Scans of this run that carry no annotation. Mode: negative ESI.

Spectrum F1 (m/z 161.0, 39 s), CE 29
116.6  999; 117.7  19

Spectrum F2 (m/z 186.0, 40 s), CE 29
167.0  999; 124.0  627; 167.9  625; 146.9  582; 147.9  546; 166.1  351
91.9  282; 92.8  242; 90.9  189; 149.0  184; 116.0  155; 122.8  153
121.9  140; 117.0  138; 145.9  120; 134.8  105; 135.8  104; 154.9  85
89.9  85; 125.0  75; 110.7  55; 88.9  54; 154.0  54; 93.9  42
111.7  40; 114.9  39; 133.9  38; 156.0  35

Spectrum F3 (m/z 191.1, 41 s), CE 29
128.8  999; 146.9  92; 172.8  37; 126.9  36; 84.9  34; 92.8  18
191.0  17; 110.9  15

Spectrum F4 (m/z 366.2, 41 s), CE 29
178.9  999; 185.9  275; 276.1  186; 277.0  109; 185.0  88; 160.9  56
112.9  41; 305.9  39; 118.8  33; 142.9  32; 180.0  31; 303.8  27
203.9  23; 205.1  21; 307.1  18; 130.8  17; 124.0  13; 348.2  12
168.1  11; 167.1  11; 149.0  11; 303.0  10; 246.1  10; 187.0  10

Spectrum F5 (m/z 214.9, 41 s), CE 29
178.9  999; 160.8  29; 118.8  12; 142.9  12

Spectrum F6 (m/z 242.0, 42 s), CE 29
223.9  999; 211.0  981; 197.1  372; 212.0  305; 224.8  299; 179.1  289
223.1  262; 157.0  235; 198.0  172; 214.8  165; 217.0  102; 168.9  97
146.9  88; 171.0  85; 198.8  82; 180.1  78; 130.8  78; 212.9  75
181.1  65; 195.9  63; 205.1  63; 195.2  58; 205.9  58; 144.9  53
114.9  40; 215.9  38; 242.3  33; 214.0  33

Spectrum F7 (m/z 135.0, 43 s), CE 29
134.9  999; 116.8  128; 88.8  59; 90.7  55; 74.8  40; 115.7  23

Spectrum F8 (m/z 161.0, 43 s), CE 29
116.7  999; 130.9  52; 112.8  51; 100.7  27; 143.0  24; 132.8  22
160.8  22; 88.8  22; 96.9  17; 72.9  15

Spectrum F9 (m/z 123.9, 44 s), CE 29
61.7  999; 79.5  771; 123.8  126; 104.9  48; 104.0  28; 91.7  18
88.9  12; 92.8  11

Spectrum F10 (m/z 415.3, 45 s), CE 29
179.0  999; 235.0  990; 253.1  754; 143.0  430; 305.0  419; 287.0  364
160.7  317; 263.1  280; 397.1  257; 221.0  236; 323.2  219; 124.8  153
236.1  84; 130.8  81; 280.7  70; 184.9  47; 254.0  46; 398.2  46
396.3  45; 305.9  42; 148.8  41; 340.8  38; 245.0  31; 167.0  30
179.9  28; 219.1  23; 202.8  21; 217.0  16

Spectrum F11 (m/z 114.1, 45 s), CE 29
113.8  999; 84.9  2; 94.9  1; 85.9  1; 57.9  1

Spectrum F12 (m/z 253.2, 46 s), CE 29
160.9  999; 178.9  459; 112.8  303; 142.8  274; 100.8  248; 118.9  177
88.9  177; 130.8  110; 86.9  50; 149.0  42; 162.0  38; 124.9  31
84.9  24; 179.9  19; 235.1  18; 106.8  14; 144.0  11; 96.9  10

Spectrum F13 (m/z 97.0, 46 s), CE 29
96.7  999; 52.8  23

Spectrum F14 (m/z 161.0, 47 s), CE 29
116.6  999; 129.8  84; 141.8  65; 130.9  57; 117.8  31; 160.9  30
113.0  26; 101.0  21; 88.9  20; 133.0  19; 142.9  19; 113.9  18
96.8  15; 58.8  13; 85.9  12; 72.8  11

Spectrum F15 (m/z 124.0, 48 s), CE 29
61.8  999; 79.5  924; 123.9  140; 104.8  57; 91.8  20; 106.0  18
103.9  18; 92.8  10

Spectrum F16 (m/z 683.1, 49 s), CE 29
341.2  999

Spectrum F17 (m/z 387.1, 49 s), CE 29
341.0  999

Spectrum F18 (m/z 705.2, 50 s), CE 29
363.0  999; 422.7  807; 482.8  528; 422.1  169; 452.9  155; 243.0  43
525.1  40; 542.9  32; 452.1  23; 434.9  23; 364.1  18; 341.3  18
534.2  18; 303.0  15; 423.6  14; 420.7  14

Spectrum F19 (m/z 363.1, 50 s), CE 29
243.0  999; 302.8  989; 272.9  120; 346.0  24; 140.8  12; 201.0  12
332.8  11

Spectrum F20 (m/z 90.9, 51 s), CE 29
90.6  999

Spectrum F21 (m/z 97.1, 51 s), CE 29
96.8  999; 52.8  25

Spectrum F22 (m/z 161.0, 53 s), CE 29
116.6  999; 130.8  74; 132.7  36; 100.8  36; 88.8  30; 112.9  28
96.8  26; 160.9  25; 142.9  25; 129.9  21; 72.8  16; 84.8  14
114.9  13; 58.8  13; 117.6  12; 82.7  11; 70.8  11

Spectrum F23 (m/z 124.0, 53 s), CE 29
61.7  999; 79.8  566; 79.1  171; 123.7  171; 104.9  73; 103.8  39
91.7  32; 60.7  23; 106.0  20; 92.9  18; 62.6  17; 59.6  13
96.7  12

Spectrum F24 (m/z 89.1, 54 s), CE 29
88.8  999; 70.9  14; 58.9  5

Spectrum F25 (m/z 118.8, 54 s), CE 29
118.9  999; 74.8  226; 73.9  222; 100.8  198; 58.8  59; 90.8  51
99.6  29; 89.9  28; 72.9  11

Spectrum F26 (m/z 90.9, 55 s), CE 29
90.8  999; 72.9  1; 75.9  1; 72.0  1

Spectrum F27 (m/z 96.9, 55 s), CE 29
96.7  999; 52.7  30

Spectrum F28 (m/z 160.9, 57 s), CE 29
116.9  999; 130.9  129; 100.8  77; 132.7  64; 160.8  49; 88.8  41
112.8  41; 72.7  36; 114.9  36; 96.8  31; 142.8  29; 130.0  26
84.7  25; 142.0  20; 86.9  17; 98.9  16; 128.8  15; 58.7  14
113.9  13; 82.7  13; 70.7  10

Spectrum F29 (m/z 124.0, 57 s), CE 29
61.8  999; 79.6  598; 123.9  268; 104.9  136; 79.0  68; 103.9  41
92.8  25; 91.8  24; 96.9  16; 73.2  14; 105.7  13; 59.8  10

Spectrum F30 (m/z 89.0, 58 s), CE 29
88.7  999; 74.9  2

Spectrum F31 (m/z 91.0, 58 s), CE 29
90.8  999; 59.9  1; 73.0  1

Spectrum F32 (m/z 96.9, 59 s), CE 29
96.6  999; 52.7  27

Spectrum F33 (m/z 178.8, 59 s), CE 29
134.7  999; 160.8  490; 143.0  296; 118.9  170; 88.7  165; 130.8  67
86.7  65; 112.9  60; 148.7  57; 116.9  49; 124.8  27; 100.7  26
179.0  25; 106.7  24; 158.8  18; 70.9  14; 150.0  13; 114.9  12

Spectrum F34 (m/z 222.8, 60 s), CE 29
160.8  999; 178.7  832; 180.8  698; 162.9  273; 222.9  114; 205.0  87
100.9  74; 112.8  64; 158.7  33; 143.0  30; 150.9  30; 214.7  27
132.0  27; 177.1  22; 195.0  20; 98.8  18; 96.8  18; 148.1  17
159.9  16; 121.7  15; 138.9  15; 200.3  13; 156.7  12; 70.9  11

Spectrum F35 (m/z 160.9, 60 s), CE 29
116.7  999; 131.0  137; 132.9  70; 112.9  60; 143.0  59; 100.9  55
160.8  54; 88.8  41; 96.9  36; 72.7  32; 86.7  24; 84.8  24
115.9  23; 58.9  18; 114.9  16; 130.2  15; 98.8  15; 117.8  12
113.8  10

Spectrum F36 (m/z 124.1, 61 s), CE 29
61.8  999; 79.7  705; 123.9  364; 78.8  131; 104.7  80; 91.8  44
59.7  35; 103.7  22; 92.7  22; 80.8  12

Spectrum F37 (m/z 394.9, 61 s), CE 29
351.0  999; 241.0  859; 152.7  697; 304.2  149; 352.2  112; 303.1  53
241.9  46; 153.8  36; 377.2  36; 305.2  25; 362.2  18; 315.1  18
349.2  18; 334.1  13; 378.1  13

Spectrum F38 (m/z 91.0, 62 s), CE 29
90.7  999; 58.9  1

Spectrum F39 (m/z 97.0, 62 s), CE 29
96.8  999; 52.6  26

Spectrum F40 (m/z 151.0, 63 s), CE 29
150.8  999; 99.8  35; 121.9  2; 133.1  2; 130.9  1; 118.9  1
101.0  1

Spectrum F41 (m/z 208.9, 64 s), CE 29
208.8  999; 190.9  983

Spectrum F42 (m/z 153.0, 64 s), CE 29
152.9  999; 51.7  300; 50.6  166; 100.9  77; 99.7  75; 109.0  12
101.8  11; 107.9  8; 133.9  7; 134.9  7

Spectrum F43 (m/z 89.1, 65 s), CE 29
88.9  999; 87.8  86

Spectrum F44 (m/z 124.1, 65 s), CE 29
61.8  999; 79.6  580; 123.8  239; 104.0  64; 104.8  62; 105.8  30
91.8  29; 59.8  23; 107.8  11

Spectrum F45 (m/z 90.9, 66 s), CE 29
90.8  999; 59.9  1; 61.0  1

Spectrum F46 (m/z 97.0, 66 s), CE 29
96.7  999; 52.7  25

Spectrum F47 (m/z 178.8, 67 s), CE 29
134.9  999; 160.8  603; 142.9  314; 88.7  189; 118.9  143; 134.2  138
112.9  71; 148.8  66; 130.8  51; 178.9  47; 86.7  43; 100.8  38
106.6  27; 158.9  23; 100.2  16; 117.0  16; 58.9  13; 135.8  12
90.8  10

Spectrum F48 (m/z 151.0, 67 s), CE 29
150.9  999; 99.8  229; 121.9  145; 132.9  105; 131.3  34; 98.7  33
118.8  28; 107.0  28; 88.7  17; 100.9  15; 108.0  13; 112.6  11
122.7  11; 135.9  10; 93.0  7

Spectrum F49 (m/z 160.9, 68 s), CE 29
116.8  999; 130.8  145; 161.0  101; 100.8  96; 112.8  87; 132.8  85
142.8  58; 98.8  53; 96.9  53; 116.1  47; 72.8  43; 88.9  38
84.8  34; 70.7  28; 58.7  25; 114.9  21; 117.9  19; 114.2  18
129.1  17; 129.8  17; 86.9  16; 144.0  14; 131.9  13; 124.9  13
102.7  11; 82.8  11

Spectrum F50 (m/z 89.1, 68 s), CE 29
88.8  999; 87.7  75

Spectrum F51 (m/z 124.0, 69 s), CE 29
61.8  999; 79.7  769; 123.9  306; 104.8  70; 103.8  29; 91.8  19
105.8  13; 80.9  11

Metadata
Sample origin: Nicotiana tabacum
Preparation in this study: Lyophilized leaf (6 mg) extracted in methanol with recovery standards on a MicroLab STAR system; split for LC and GC. LC-MS on Thermo LTQ in positive and negative ion modes.
This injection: method: LC-MS negative ion mode, Thermo LTQ; material: leaf; strain: White Burley
Project: M-CMV infected Nicotiana tabacum
